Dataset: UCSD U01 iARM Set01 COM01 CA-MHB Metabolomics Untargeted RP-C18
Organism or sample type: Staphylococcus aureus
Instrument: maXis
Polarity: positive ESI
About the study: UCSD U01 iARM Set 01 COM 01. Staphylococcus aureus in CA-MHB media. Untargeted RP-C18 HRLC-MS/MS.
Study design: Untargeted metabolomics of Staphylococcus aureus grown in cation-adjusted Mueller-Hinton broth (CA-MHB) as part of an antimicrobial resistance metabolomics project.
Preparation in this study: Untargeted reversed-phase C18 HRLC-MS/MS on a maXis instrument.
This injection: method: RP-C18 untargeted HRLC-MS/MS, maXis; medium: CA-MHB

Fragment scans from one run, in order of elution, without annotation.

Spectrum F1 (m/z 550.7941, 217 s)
230.117 100
337.226 41
136.080 32
365.220 24
155.086 23
183.153 21
217.137 19
235.147 19
70.071 18
213.091 16
252.138 15
245.132 14
231.120 13
263.142 12
399.205 10
338.229 8
133.065 8
240.174 7
326.209 7
229.158 5
366.223 5
211.146 4

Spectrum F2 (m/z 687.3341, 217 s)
229.158 100
217.085 25
212.107 21
534.221 20
440.252 17
230.161 12
288.123 10
70.072 9
167.085 8
309.149 6
120.085 6
647.304 6
535.225 6
189.091 6
516.209 5
428.216 5
184.111 5
185.096 5
441.255 4
343.199 4

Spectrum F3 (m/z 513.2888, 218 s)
245.118 100
342.184 43
171.153 36
455.267 36
217.137 28
120.086 28
70.072 22
427.272 19
195.116 17
472.293 16
246.123 13
358.215 13
456.271 12
343.187 10
72.087 10
199.148 9
126.060 9
486.273 8
167.122 8
84.050 7
227.106 7
209.096 7
181.101 6
148.065 5
428.275 5
86.102 5
473.296 5
233.168 5
355.165 5
375.241 5
101.076 4
218.140 4
359.216 4
314.189 4

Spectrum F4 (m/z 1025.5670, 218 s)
827.431 100
1025.567 65
828.434 47
781.462 40
583.325 34
782.465 19
584.328 12
829.437 12
455.266 10
653.404 9
342.183 8
373.174 6
245.118 5
783.466 5
654.405 4

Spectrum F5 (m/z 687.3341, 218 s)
229.158 100
217.085 24
534.220 21
212.106 19
440.252 17
230.161 13
288.122 9
70.072 7
167.086 7
309.149 7
647.306 7
189.091 7
185.096 7
535.224 6
516.212 6
183.153 6
343.199 5
314.150 5
428.216 5
441.254 4

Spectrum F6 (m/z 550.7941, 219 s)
230.117 100
337.226 41
136.080 34
155.086 31
183.153 25
365.221 24
70.072 20
217.137 20
235.148 19
252.138 19
245.131 16
213.090 16
263.142 14
399.206 11
231.120 10
338.228 9
133.065 8
240.173 8
229.158 6
366.224 6
326.213 5
211.147 5
342.183 5
360.195 5
120.085 4

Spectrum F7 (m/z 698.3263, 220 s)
229.157 100
217.084 49
201.128 31
183.152 22
70.073 21
245.126 20
86.101 19
230.117 18
244.168 17
244.137 14
215.141 14
212.109 14
167.084 14
428.222 13
213.091 13
217.134 12
440.254 12
116.077 12
211.149 12
395.225 12
230.161 11
72.089 11
284.126 11
213.127 11
110.078 10
171.079 10
462.231 10
186.127 10
155.087 9
302.150 9
480.261 9
314.136 9
296.164 9
326.204 9
189.089 9
585.300 9

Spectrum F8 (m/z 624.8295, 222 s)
622.030 100
623.032 18
540.007 10

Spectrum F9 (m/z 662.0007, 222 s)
341.184 100
244.133 95
120.086 35
183.153 31
211.148 27
326.212 27
296.163 23
360.197 21
342.184 20
229.157 20
269.111 20
380.172 19
70.072 19
245.121 18
397.168 17
217.136 16
155.088 16
227.105 15
116.076 14
235.122 14
129.107 14
147.081 13
485.244 13
278.152 13
363.180 12
395.228 11
263.144 11
377.219 10
485.741 9
127.092 9
633.313 9
215.142 9
229.122 9
399.205 8
201.128 8
380.674 8

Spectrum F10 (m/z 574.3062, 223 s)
187.111 100
116.076 55
110.077 39
183.153 22
215.105 22
229.159 19
366.179 18
302.152 16
70.071 15
86.104 14
120.085 13
188.117 13
142.091 12
211.147 11
251.153 11
169.138 11
495.221 10
197.131 9
279.149 9
473.275 8
572.257 8
326.210 8
572.034 7
338.181 7
245.116 6
223.160 6
117.078 6
449.213 6
244.133 6
215.140 6
467.226 6
127.090 6
201.126 6
213.129 6
344.143 6
166.092 5

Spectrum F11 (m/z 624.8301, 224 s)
622.029 100
623.033 18
540.007 11
477.991 4

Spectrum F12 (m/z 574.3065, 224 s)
187.111 100
116.076 57
302.150 31
110.076 24
215.106 19
211.147 17
70.069 16
251.151 14
183.153 14
142.091 12
188.117 12
229.156 11
127.093 10
120.086 10
246.125 10
213.128 10
129.107 9
495.220 9
72.086 9
366.176 9
215.142 8
223.157 8
477.214 8
217.122 7
86.102 7
479.261 7
156.081 7
136.079 7
269.168 6
467.232 6
155.098 6
572.032 6
245.123 6
326.211 5
169.101 5
364.235 5

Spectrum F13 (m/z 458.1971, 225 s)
229.159 100
70.070 22
230.162 19
183.155 13
136.081 11
202.056 10
154.054 10
86.102 9
110.077 8
120.087 7
116.076 7
129.106 6

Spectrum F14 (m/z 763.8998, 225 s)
244.131 100
245.135 19
230.118 15
229.157 15
656.327 14
337.222 13
70.072 13
147.081 13
365.218 12
211.149 12
217.137 10
183.154 8
227.107 8
657.331 8
341.190 8
263.141 7
357.214 6
215.141 6
345.185 6
235.143 6
609.339 6
413.203 6
344.186 6
326.212 6
136.080 6
360.194 6
86.101 6
488.252 5
385.206 5
213.093 5
760.400 4
212.107 4

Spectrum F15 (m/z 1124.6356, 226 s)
926.498 100
1124.635 91
781.461 52
927.502 49
583.325 38
782.464 24
928.504 14
584.327 12
455.266 11
472.241 11
344.184 10
653.402 9
342.183 8
783.467 6
454.232 4
585.328 4
682.393 4
827.431 4

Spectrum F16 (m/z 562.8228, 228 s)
171.153 100
455.267 98
342.183 88
344.184 78
227.106 72
199.111 68
245.130 68
472.293 52
120.085 49
217.137 43
427.271 40
70.072 39
199.147 36
229.122 34
358.215 31
456.270 30
555.330 29
195.116 28
72.087 26
486.272 23
118.091 22
326.174 21
126.060 18
84.050 18
292.168 17
167.122 17
343.186 17
101.076 17
473.295 15
209.096 14
214.143 13
345.188 13
247.132 13
428.276 12
246.133 11
375.241 10

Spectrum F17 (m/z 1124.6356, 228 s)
926.498 100
1124.635 87
781.461 54
927.501 52
583.325 42
782.463 24
928.504 15
584.328 14
455.266 13
344.184 12
472.241 11
342.183 9
653.403 9
827.430 6
783.465 6
585.331 5
454.231 5
682.395 5
654.407 4
472.293 4

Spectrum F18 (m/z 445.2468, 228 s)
136.080 100
229.158 53
217.137 40
235.146 28
245.132 23
286.179 20
155.085 20
70.071 16
383.232 16
399.206 15
127.091 12
230.161 10
120.086 10
263.144 8
384.232 7
302.150 6
218.141 5
137.084 4
183.155 4
261.126 4
252.139 4
116.075 4

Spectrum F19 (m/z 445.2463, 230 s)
136.080 100
229.158 45
217.138 43
155.085 29
245.132 25
383.233 19
286.179 19
70.072 19
235.148 17
127.091 12
120.085 10
137.083 10
263.141 9
399.207 9
183.154 8
230.164 7
302.154 7
110.077 6
261.127 6
72.088 6
218.142 5
84.084 5
172.115 4
384.238 4
233.132 4

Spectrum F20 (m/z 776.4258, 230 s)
245.117 100
583.324 33
725.420 20
230.116 19
246.120 16
331.165 14
296.201 13
342.184 13
726.424 12
455.268 11
626.351 11
197.131 9
584.328 9
707.406 9
555.330 9
496.315 7
608.340 7
395.264 7
464.220 6
527.287 6
708.411 6
70.071 6
229.158 6
298.179 5
120.085 5
355.165 5
169.137 5
356.146 5
397.247 5
609.333 4
217.137 4
473.297 4
244.133 4
486.272 4
727.427 4
209.096 4

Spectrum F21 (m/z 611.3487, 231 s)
245.117 100
197.133 31
296.201 30
583.325 18
246.121 16
342.185 16
169.137 16
395.267 14
455.265 14
120.085 12
86.102 11
70.072 9
427.275 9
472.294 8
584.324 7
209.094 7
116.076 6
297.203 6
201.128 6
355.164 6
492.316 6
229.158 5
84.050 5
110.077 5
148.065 5
358.213 5
555.326 5
393.247 5
217.136 5
101.076 4
486.274 4
295.190 4

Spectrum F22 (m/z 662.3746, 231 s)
245.117 100
496.313 24
583.328 23
397.246 22
298.180 15
342.182 13
86.103 11
70.072 11
246.117 9
455.266 9
297.194 8
229.157 8
296.198 7
398.250 7
211.146 7
199.111 7
197.130 7
584.328 6
497.310 6
355.161 6
341.187 6
217.139 6
326.206 5
230.121 5
101.077 5
120.086 5
244.136 5
129.106 5
169.138 5
243.138 5
314.189 5
299.184 5
195.115 5
181.098 4
622.031 4
171.115 4

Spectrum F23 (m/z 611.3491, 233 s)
245.117 100
197.132 25
583.323 23
342.182 20
395.270 19
70.073 18
296.200 17
169.139 15
86.101 12
455.263 12
246.119 11
116.076 10
217.133 10
120.087 9
209.098 8
229.158 8
129.106 7
427.275 7
584.327 7
195.114 6
555.332 6
297.200 6
198.134 6
227.113 6
230.117 6
167.119 5
472.298 5
486.264 5
130.054 5
367.272 5
101.073 5
102.060 5
243.134 5
343.192 4
344.190 4
456.266 4

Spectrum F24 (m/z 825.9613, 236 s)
344.185 100
725.417 48
583.326 42
230.118 31
227.107 28
345.185 20
626.353 19
496.313 18
244.132 17
199.112 16
707.407 16
455.267 16
331.167 15
296.204 15
584.326 12
395.263 11
708.405 10
197.131 10
229.158 10
342.183 10
608.345 10
726.429 9
247.134 9
298.179 9
245.122 8
86.101 8
609.337 8
326.207 7
456.270 7
211.151 7
229.121 6
697.424 6
627.354 6
472.241 6
555.325 6
472.291 5

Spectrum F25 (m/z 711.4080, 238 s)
344.184 100
227.107 46
583.323 39
397.247 36
496.312 35
199.111 32
298.179 29
345.187 25
86.101 19
70.072 18
455.266 18
296.195 17
247.132 16
342.181 16
497.320 13
229.122 12
183.152 12
297.190 11
427.272 10
398.248 10
244.130 10
468.313 9
338.136 9
472.295 9
454.237 9
245.136 9
555.330 9
428.215 9
228.106 8
584.336 8
229.154 8
369.249 8
245.118 7
116.075 7
120.084 7
314.177 7

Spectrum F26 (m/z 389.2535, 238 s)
389.253 100
387.236 23
188.147 15
184.081 14
132.085 10
277.159 9
110.077 8
70.071 7
183.096 7
84.086 6
129.107 6
156.084 5

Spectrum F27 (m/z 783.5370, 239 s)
298.216 100
411.299 74
185.133 45
524.382 39
623.450 32
227.178 24
510.365 22
397.281 18
383.305 17
412.303 17
299.218 16
694.488 14
496.389 14
525.387 13
340.261 11
229.158 10
581.404 10
157.138 9
595.443 8
86.102 8
783.535 8
326.247 8
624.456 8
366.283 7
695.491 7
199.182 7
230.116 7
284.200 7
213.163 7
479.356 6
465.344 6
341.266 5
185.170 5
511.369 5
482.341 5
253.192 5

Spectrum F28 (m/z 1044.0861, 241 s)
245.116 100
827.431 40
583.326 32
828.432 20
584.328 14
246.120 12
455.266 10
342.184 9
638.351 7
1032.609 7
373.179 7
355.166 6
829.436 5
865.475 5
472.294 4

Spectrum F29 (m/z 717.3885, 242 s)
245.117 100
409.211 76
508.276 47
583.326 43
169.137 42
381.215 34
310.140 25
455.267 21
70.071 20
342.185 20
292.132 17
410.213 16
197.132 16
480.282 16
244.130 14
555.328 14
229.156 13
456.271 13
584.313 13
246.123 12
486.275 12
607.345 11
427.274 11
382.218 10
343.184 9
296.198 8
472.294 8
209.094 8
311.145 8
86.102 8
253.231 7
101.077 7
509.279 7
120.086 7
477.348 6
183.154 6

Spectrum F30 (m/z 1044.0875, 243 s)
245.116 100
827.433 31
583.324 28
455.268 15
828.431 14
246.120 13
584.329 11
1032.611 9
373.176 7
342.182 6
355.161 6
638.357 6
829.430 6
865.472 5
472.291 4

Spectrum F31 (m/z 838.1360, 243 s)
245.116 100
583.329 26
340.164 16
653.368 16
453.245 15
455.264 15
342.182 14
246.119 13
638.356 11
827.431 10
230.118 10
828.430 9
682.407 8
226.124 8
620.359 8
472.297 7
584.332 7
409.253 7
654.368 7
227.106 6
537.300 6
486.269 6
454.252 6
229.163 5
326.210 5
373.172 5
409.213 5
296.193 5
86.104 5
456.270 5
585.333 4
834.474 4
425.255 4
550.309 4
169.138 4
427.267 4

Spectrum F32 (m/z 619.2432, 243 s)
540.007 100
477.990 39
558.017 32
475.994 19
393.973 17
455.988 16
413.980 13
415.973 11
331.956 8
351.963 8
541.011 7
457.983 6
289.946 5
353.955 4

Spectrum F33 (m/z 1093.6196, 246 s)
344.184 100
926.498 40
583.325 23
927.496 20
227.106 19
345.186 15
584.329 9
1032.605 8
472.241 7
928.498 7
455.267 7
1033.611 6
638.351 5
342.186 5
199.112 5
229.119 5
472.288 5

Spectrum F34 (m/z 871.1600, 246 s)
344.184 100
583.325 63
653.366 40
227.106 32
453.248 26
342.183 25
345.186 21
340.163 19
584.334 18
638.347 16
540.280 16
455.264 15
472.291 13
425.253 13
226.123 13
654.364 12
245.124 11
197.133 10
326.175 9
639.348 9
537.303 9
229.126 8
625.363 8
296.195 7
86.104 7
346.185 7
635.355 7
427.272 7
454.235 6
620.343 6
636.340 6
550.293 6
247.130 6
199.113 6
360.191 6
545.804 6

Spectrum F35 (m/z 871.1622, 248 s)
344.184 100
583.324 53
227.106 35
653.364 33
229.122 20
455.268 19
340.160 17
635.355 17
453.245 15
555.334 15
584.322 14
226.119 14
342.181 14
638.351 14
654.366 11
454.247 11
345.189 10
425.253 10
834.469 9
486.278 9
230.120 9
70.072 9
169.136 9
585.329 9
199.109 9
395.263 8
682.380 8
247.127 8
183.119 7
308.194 7
245.119 7
296.197 7
620.345 7
340.130 7
326.208 7
636.337 6

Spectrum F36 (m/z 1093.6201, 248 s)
344.183 100
926.500 42
583.326 27
227.108 22
345.186 19
927.507 19
472.237 11
928.506 9
865.476 8
455.268 8
454.231 7
638.362 7
199.111 7
342.183 6
584.328 6
245.118 6
472.304 5
1032.609 5
228.109 5
346.190 5
866.476 5
247.130 5
455.225 5
1033.611 4
473.293 4
1025.568 4
555.334 4
427.279 4
537.302 4

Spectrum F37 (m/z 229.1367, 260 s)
214.114 100
229.137 52
213.106 19
159.095 18
136.069 13
215.115 12
137.076 12
185.111 8
81.051 6
130.070 6
186.123 6
132.085 5
151.093 5
131.077 5

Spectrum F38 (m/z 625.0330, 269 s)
622.030 100
623.032 18
540.007 10

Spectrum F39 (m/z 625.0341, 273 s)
622.030 100
623.033 19
540.007 10

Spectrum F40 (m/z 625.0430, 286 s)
622.030 100
623.033 19
540.007 10
